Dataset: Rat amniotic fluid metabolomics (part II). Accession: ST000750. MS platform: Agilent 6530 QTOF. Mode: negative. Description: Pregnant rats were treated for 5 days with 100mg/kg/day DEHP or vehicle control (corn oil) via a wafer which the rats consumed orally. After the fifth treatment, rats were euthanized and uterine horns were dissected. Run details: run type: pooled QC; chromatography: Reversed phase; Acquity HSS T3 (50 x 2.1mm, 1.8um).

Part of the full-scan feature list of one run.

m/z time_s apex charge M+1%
463.351 1381 1.5e3 - -
673.406 1381 2.1e3 1 64
747.418 1381 1.7e3 - -
691.400 1383 3.7e3 - -
617.314 1383 1.7e3 - -
676.404 1383 7.2e3 - -
696.415 1383 3.5e3 - -
712.381 1383 2.5e3 1 61
532.289 1383 2.0e3 - -
357.280 1384 1.1e4 1 32
561.422 1384 7.3e3 1 46
485.343 1384 7.3e3 - -
905.657 1384 5.4e3 1 58
621.482 1384 5.1e3 1 51
529.374 1384 3.6e3 - -
488.371 1384 3.4e3 - -
393.270 1384 3.3e3 - -
441.357 1384 3.2e3 - -
457.341 1384 3.2e3 - -
397.230 1384 2.1e3 - -
363.248 1384 2.1e3 - -
615.682 1384 1.8e3 - -
121.905 1384 1.8e3 - -
349.241 1384 1.6e3 - -
605.472 1384 1.0e4 1 46
587.433 1384 1.0e4 1 43
525.445 1384 9.4e3 1 36
128.949 1384 9.0e3 - -
603.460 1384 8.4e3 - -
132.941 1384 8.3e3 - -
277.145 1384 8.0e3 1 22
409.367 1384 7.9e3 1 29
98.939 1384 7.5e3 - -
283.109 1384 7.5e3 1 23
489.362 1384 6.8e3 1 34
507.399 1384 5.9e3 1 32
163.897 1384 5.4e3 - -
464.380 1384 5.4e3 - -
629.474 1384 5.3e3 1 48
555.389 1384 5.2e3 1 41
119.908 1384 4.9e3 - -
498.401 1384 4.4e3 - -
129.937 1384 4.1e3 - -
217.030 1384 3.9e3 - -
505.385 1384 3.6e3 - -
685.463 1384 3.5e3 - -
179.056 1384 3.5e3 - -
647.479 1384 3.4e3 - -
528.432 1384 3.2e3 - -
601.453 1384 3.0e3 - -
635.476 1384 3.0e3 - -
745.420 1384 2.9e3 1 43
863.560 1384 2.8e3 1 51
419.320 1384 2.4e3 - -
160.842 1384 2.3e3 - -
162.839 1384 2.3e3 - -
797.587 1384 2.2e3 - -
110.977 1384 2.1e3 - -
888.579 1384 2.1e3 - -
367.245 1384 1.7e3 - -
717.496 1384 1.6e3 - -
251.093 1384 1.6e3 - -
725.485 1384 1.6e3 - -
173.926 1385 5.3e3 - -
325.185 1385 4.7e3 1 22
599.480 1385 3.9e3 - -
707.472 1385 3.3e3 - -
733.493 1385 2.0e3 - -
602.328 1385 1.8e3 - -
945.696 1385 1.8e3 1 71
711.494 1385 1.6e3 1 68
197.029 1385 1.5e3 - -
813.408 1385 1.5e3 - -
557.395 1385 5.1e3 - -
136.892 1385 4.8e3 - -
701.475 1385 4.8e3 - -
685.378 1385 4.3e3 1 54
907.671 1385 3.6e3 1 66
832.529 1385 2.5e3 - -
682.386 1385 2.5e3 - -
165.895 1385 2.0e3 - -
720.359 1385 1.9e3 - -
647.366 1385 1.8e3 - -
678.420 1386 7.0e3 - -
842.556 1386 6.4e3 1 61
688.399 1386 4.7e3 - -
578.328 1386 3.6e3 - -
621.345 1386 3.5e3 - -
689.398 1386 3.4e3 - -
692.401 1386 3.4e3 - -
714.390 1386 3.0e3 1 58
645.346 1386 2.6e3 - -
135.896 1386 2.0e3 - -
648.380 1386 1.8e3 - -
646.356 1386 1.7e3 - -
614.310 1386 1.7e3 - -
628.348 1386 1.5e3 - -
618.320 1386 1.4e3 - -
690.415 1386 5.0e3 - -
691.411 1386 4.2e3 - -
622.351 1386 3.3e3 - -
636.340 1386 1.8e3 - -
132.870 1387 1.8e3 - -
953.541 1387 1.5e3 - -
333.279 1388 2.8e3 1 37
747.433 1388 2.1e3 - -
840.540 1388 2.6e3 1 54
582.417 1388 1.6e3 - -
482.213 1389 1.5e3 - -
423.217 1389 2.8e3 - -
935.688 1389 1.7e3 - -
917.704 1389 1.5e3 1 75
411.137 1390 3.8e3 - -
413.134 1390 3.1e3 - -
437.198 1390 3.1e3 1 44
470.196 1390 3.0e3 - -
537.413 1390 2.5e3 - -
379.261 1390 2.1e3 - -
463.006 1390 1.8e3 - -
498.137 1390 1.5e3 - -
683.460 1390 1.5e3 - -
889.754 1390 9.6e3 1 63
440.156 1390 9.1e3 1 32
657.502 1390 8.9e3 1 42
428.187 1390 8.9e3 1 42
666.453 1390 8.3e3 1 61
444.111 1390 8.2e3 - -
446.103 1390 7.9e3 - -
447.359 1390 7.6e3 1 28
907.725 1390 7.4e3 1 56
695.479 1390 7.0e3 - -
567.529 1390 6.9e3 1 42
191.860 1390 6.7e3 - -
193.857 1390 6.3e3 - -
419.239 1390 6.2e3 - -
957.741 1390 5.8e3 1 52
446.187 1390 5.5e3 1 36
669.459 1390 4.9e3 1 39
400.171 1390 4.4e3 1 27
153.868 1390 4.3e3 - -
719.477 1390 4.1e3 1 45
381.195 1390 3.9e3 - -
895.766 1390 3.8e3 1 57
293.179 1390 3.6e3 1 16
460.167 1390 3.6e3 - -
709.464 1390 3.4e3 1 45
708.461 1390 3.3e3 - -
215.032 1390 3.0e3 - -
382.190 1390 2.6e3 - -
448.102 1390 2.5e3 - -
409.137 1390 2.4e3 - -
684.455 1390 2.3e3 - -
406.163 1390 2.3e3 - -
155.866 1390 2.3e3 - -
419.163 1390 2.1e3 - -
648.464 1390 2.0e3 - -
420.159 1390 2.0e3 - -
381.251 1390 2.0e3 - -
99.926 1390 1.9e3 - -
725.488 1390 1.8e3 - -
963.745 1390 1.7e3 1 57
420.237 1390 1.7e3 - -
932.747 1390 1.6e3 - -
479.373 1390 1.6e3 - -
641.456 1390 1.6e3 - -
471.194 1390 1.5e3 - -
311.324 1390 1.5e3 - -
413.218 1391 1.0e4 1 24
418.157 1391 4.2e3 - -
659.434 1391 3.7e3 1 41
398.214 1391 2.2e3 - -
412.192 1392 6.5e3 - -
397.332 1392 5.5e3 1 31
481.211 1392 3.5e3 - -
423.164 1392 2.5e3 - -
456.218 1392 9.5e3 - -
431.195 1392 6.3e3 1 24
423.383 1392 2.3e3 - -
808.526 1393 1.1e4 1 44
577.375 1393 3.1e3 - -
904.503 1393 2.5e3 1 74
888.557 1393 1.7e3 - -
876.517 1393 1.6e3 1 58
711.176 1393 1.0e4 1 53
643.277 1393 6.3e3 1 43
583.257 1393 6.2e3 1 43
581.241 1393 5.6e3 1 37
615.202 1393 3.6e3 1 35
517.390 1393 3.3e3 - -
297.124 1393 2.8e3 - -
948.513 1393 2.7e3 1 45
954.535 1393 2.2e3 1 62
605.236 1393 1.7e3 - -
603.221 1393 1.5e3 1 45
372.303 1394 2.9e3 1 29
409.206 1394 2.7e3 - -
428.183 1394 2.4e3 - -
347.261 1394 1.7e3 - -
720.499 1394 1.6e3 - -
359.295 1395 6.4e3 1 23
